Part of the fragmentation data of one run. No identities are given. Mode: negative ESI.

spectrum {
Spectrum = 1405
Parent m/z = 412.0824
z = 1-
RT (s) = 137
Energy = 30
61.9870 / 100
187.0329 / 13
}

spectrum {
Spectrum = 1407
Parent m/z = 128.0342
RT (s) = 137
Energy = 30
51.1141 / 2
64.9059 / 2
96.5868 / 2
112.5367 / 2
128.0342 / 100
}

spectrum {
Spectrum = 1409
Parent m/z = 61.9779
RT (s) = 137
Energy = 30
61.9870 / 100
}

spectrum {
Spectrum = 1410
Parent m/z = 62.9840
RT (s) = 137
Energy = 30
62.9841 / 100
62.9910 / 31
}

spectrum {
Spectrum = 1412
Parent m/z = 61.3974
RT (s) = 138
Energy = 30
61.3955 / 56
61.3996 / 47
61.5804 / 91
61.8524 / 100
}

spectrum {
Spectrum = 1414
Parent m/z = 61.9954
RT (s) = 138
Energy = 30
61.9870 / 100
}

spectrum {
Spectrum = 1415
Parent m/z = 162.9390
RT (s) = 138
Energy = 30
61.9870 / 100
116.9197 / 15
}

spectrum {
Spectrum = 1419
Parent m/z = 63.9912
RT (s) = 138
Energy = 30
63.9913 / 100
}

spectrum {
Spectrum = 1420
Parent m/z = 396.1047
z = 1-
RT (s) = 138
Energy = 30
61.9870 / 100
}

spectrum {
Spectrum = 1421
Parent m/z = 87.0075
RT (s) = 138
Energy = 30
72.9920 / 8
87.0075 / 100
}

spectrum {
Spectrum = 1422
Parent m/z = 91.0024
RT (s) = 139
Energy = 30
51.0760 / 99
53.9378 / 70
58.0352 / 68
67.0702 / 73
80.9670 / 100
83.8964 / 82
}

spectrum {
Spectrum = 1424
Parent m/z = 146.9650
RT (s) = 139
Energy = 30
61.9870 / 100
87.0075 / 8
}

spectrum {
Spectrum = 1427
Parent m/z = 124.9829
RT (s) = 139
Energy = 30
50.8663 / 21
61.9870 / 100
104.1267 / 22
}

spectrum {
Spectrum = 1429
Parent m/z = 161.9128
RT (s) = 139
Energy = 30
61.9870 / 17
115.9196 / 100
161.9128 / 30
}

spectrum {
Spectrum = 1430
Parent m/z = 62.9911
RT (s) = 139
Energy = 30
62.9841 / 100
62.9908 / 30
}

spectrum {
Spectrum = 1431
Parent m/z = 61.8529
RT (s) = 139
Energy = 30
61.9870 / 100
}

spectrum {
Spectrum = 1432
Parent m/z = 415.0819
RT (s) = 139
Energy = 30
61.9870 / 100
}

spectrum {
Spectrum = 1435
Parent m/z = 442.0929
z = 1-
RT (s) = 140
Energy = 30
61.9870 / 100
190.0327 / 3
217.0439 / 13
}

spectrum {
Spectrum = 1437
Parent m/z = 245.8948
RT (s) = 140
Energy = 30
61.9871 / 100
199.9014 / 39
245.8949 / 37
}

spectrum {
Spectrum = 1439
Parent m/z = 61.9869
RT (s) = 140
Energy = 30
61.9870 / 100
}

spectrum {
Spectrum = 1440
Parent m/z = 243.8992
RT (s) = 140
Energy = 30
61.9870 / 100
197.9059 / 43
243.8993 / 40
}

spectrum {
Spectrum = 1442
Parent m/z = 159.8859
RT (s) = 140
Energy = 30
61.9870 / 100
113.9252 / 31
159.8860 / 46
}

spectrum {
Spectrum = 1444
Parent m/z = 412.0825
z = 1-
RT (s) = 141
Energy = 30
61.9870 / 100
160.0217 / 4
187.0329 / 22
349.0868 / 4
}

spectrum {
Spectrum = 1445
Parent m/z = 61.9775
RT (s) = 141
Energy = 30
61.9870 / 100
}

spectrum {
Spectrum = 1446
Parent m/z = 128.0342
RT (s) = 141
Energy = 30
50.8982 / 2
64.9771 / 2
82.0284 / 2
128.0342 / 100
}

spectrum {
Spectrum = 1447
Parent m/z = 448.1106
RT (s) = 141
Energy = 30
61.9870 / 100
}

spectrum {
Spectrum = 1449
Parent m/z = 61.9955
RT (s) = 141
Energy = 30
61.9870 / 100
}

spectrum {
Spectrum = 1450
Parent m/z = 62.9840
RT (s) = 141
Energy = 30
62.9841 / 100
62.9909 / 30
}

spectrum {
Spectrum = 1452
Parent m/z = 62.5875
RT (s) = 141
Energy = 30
61.9869 / 100
62.9839 / 3
62.9910 / 1
}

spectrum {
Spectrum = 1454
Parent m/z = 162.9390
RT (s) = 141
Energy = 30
61.9870 / 100
116.9197 / 16
}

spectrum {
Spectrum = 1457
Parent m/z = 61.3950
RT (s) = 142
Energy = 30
61.3937 / 60
61.3978 / 26
61.5780 / 21
61.8529 / 100
}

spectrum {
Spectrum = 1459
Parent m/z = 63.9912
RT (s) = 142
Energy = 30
63.9913 / 100
}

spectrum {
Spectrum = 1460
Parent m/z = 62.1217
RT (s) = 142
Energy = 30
61.9870 / 100
}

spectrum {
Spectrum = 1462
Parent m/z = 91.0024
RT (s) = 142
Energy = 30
54.1620 / 95
68.6345 / 100
83.9036 / 91
}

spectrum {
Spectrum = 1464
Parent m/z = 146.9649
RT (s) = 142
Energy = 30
61.9870 / 100
87.0077 / 5
}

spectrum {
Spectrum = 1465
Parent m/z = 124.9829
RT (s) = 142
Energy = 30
55.7239 / 15
61.7993 / 18
61.9870 / 100
86.9115 / 16
}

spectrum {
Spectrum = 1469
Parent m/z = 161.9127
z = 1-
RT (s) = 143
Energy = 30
61.9870 / 11
115.9196 / 100
161.9128 / 29
}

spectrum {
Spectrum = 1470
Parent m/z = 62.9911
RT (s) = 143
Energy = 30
62.9841 / 100
62.9909 / 30
}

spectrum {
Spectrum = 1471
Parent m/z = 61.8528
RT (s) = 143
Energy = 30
61.9870 / 100
}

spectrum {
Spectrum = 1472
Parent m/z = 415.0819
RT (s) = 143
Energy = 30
61.9870 / 100
}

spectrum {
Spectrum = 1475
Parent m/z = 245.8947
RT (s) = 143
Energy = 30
61.9870 / 100
199.9013 / 41
245.8948 / 46
}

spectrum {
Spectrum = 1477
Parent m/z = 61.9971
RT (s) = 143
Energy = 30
61.9870 / 100
}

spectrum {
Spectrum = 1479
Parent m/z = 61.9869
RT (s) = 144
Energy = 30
61.9870 / 100
}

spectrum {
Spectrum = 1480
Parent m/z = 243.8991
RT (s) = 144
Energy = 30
61.9870 / 100
197.9060 / 43
243.8994 / 42
}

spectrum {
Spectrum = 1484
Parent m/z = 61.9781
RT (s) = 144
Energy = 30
61.9870 / 100
}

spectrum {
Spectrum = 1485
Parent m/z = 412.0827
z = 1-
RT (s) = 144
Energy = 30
61.9870 / 100
160.0219 / 3
187.0329 / 20
349.0868 / 4
}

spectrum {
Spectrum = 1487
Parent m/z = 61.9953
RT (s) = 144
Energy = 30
61.9870 / 100
}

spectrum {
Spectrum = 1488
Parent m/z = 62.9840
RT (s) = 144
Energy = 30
62.9841 / 100
62.9909 / 31
}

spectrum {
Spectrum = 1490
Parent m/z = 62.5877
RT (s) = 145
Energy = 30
61.9869 / 100
62.9839 / 3
62.9910 / 1
}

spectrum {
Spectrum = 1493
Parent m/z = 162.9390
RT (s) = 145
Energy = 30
61.9870 / 100
116.9197 / 15
}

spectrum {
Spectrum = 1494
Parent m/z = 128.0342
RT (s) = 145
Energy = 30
53.1302 / 2
58.6008 / 2
65.8377 / 2
65.8952 / 2
66.1339 / 2
71.5169 / 2
111.2943 / 2
122.4428 / 2
128.0343 / 100
}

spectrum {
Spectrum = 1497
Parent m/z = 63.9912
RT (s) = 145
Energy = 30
63.9913 / 100
}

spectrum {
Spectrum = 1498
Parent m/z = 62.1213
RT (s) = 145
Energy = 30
61.9870 / 100
}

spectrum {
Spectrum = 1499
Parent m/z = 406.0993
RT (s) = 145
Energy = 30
61.9870 / 100
}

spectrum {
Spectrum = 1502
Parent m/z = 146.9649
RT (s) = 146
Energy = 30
61.9870 / 100
}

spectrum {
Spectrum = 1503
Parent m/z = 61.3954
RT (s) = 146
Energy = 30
61.3940 / 53
61.5797 / 16
61.8528 / 100
}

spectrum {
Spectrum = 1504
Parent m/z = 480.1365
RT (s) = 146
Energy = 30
61.9870 / 100
}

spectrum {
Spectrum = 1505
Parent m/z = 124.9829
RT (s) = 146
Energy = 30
61.5546 / 17
61.9870 / 100
84.5692 / 15
88.1789 / 19
}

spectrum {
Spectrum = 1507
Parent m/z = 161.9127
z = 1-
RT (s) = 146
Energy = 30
61.9870 / 11
115.9195 / 100
161.9128 / 31
}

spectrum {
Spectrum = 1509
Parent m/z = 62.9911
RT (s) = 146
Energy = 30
62.9841 / 100
62.9910 / 31
}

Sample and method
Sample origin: Arabidopsis thaliana
Instrument: Thermo Q Exactive HF hybrid Orbitrap
Material: plant tissue
Method: HILIC amide, negative mode
Dataset: Arabidopsis Nit1 knockout metabolomics
